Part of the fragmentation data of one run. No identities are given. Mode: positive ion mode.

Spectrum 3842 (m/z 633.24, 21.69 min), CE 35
mz,Relative
191.17,16
209.04,33
321.05,14
421.84,14
425.04,15
583.02,14
597.53,53
600.60,30
614.32,42
615.26,100

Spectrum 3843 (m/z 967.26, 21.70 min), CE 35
mz,Relative
334.45,45
339.98,60
432.38,56
466.98,59
629.29,73
670.25,100
791.05,64
835.43,62
851.51,55
932.11,87

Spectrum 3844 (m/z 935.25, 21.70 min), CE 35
mz,Relative
333.23,100
375.37,19
437.06,50
465.07,57
627.10,17
641.07,78
773.03,18
803.28,14
906.36,20
907.28,13

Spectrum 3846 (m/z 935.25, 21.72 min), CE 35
mz,Relative
309.22,70
333.22,100
375.13,64
437.05,23
465.05,40
495.22,18
845.66,28
864.45,23
878.75,18
891.18,45

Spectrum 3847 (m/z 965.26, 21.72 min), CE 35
mz,Relative
333.06,100
339.07,55
464.97,64
518.32,18
883.64,47
896.33,25
906.22,43
915.64,29
937.47,29
938.66,13

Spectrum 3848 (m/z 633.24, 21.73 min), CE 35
mz,Relative
191.19,21
209.15,10
263.34,11
312.20,14
512.29,11
545.04,13
595.60,16
597.30,83
614.09,10
615.04,100

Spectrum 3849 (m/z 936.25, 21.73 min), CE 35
mz,Relative
309.08,42
317.07,12
318.06,20
333.11,100
375.12,25
465.19,31
627.00,11
641.13,22
802.91,10
877.39,12

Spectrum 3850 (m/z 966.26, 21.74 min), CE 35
mz,Relative
311.03,52
313.86,48
339.18,59
359.10,50
375.06,45
798.30,70
882.89,74
883.54,48
919.93,100
922.99,75

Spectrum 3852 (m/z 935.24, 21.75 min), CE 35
mz,Relative
308.95,27
318.11,16
332.16,39
333.16,46
345.02,28
375.13,95
429.04,23
465.21,100
627.11,43
640.99,21

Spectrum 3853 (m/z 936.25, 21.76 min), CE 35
mz,Relative
309.06,41
316.96,6
318.04,20
333.09,100
375.24,26
440.82,6
465.10,26
495.02,11
626.92,12
802.74,12

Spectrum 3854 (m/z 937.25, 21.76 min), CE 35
mz,Relative
303.00,31
309.25,23
314.98,22
442.01,27
528.12,28
628.94,31
827.42,68
888.83,28
912.20,100
919.15,31

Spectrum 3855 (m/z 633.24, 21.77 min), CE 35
mz,Relative
185.77,26
304.83,32
356.33,30
421.58,50
434.08,22
518.80,34
594.08,32
597.53,51
611.94,24
615.25,100

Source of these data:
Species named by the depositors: Spinacia oleracea
Acquired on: LTQ-FT (Thermo Fisher Scientific)
Run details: cultivar: Wasesaradaakari; treatment: normal film; organism: Spinacia oleracea; tissue: leaf
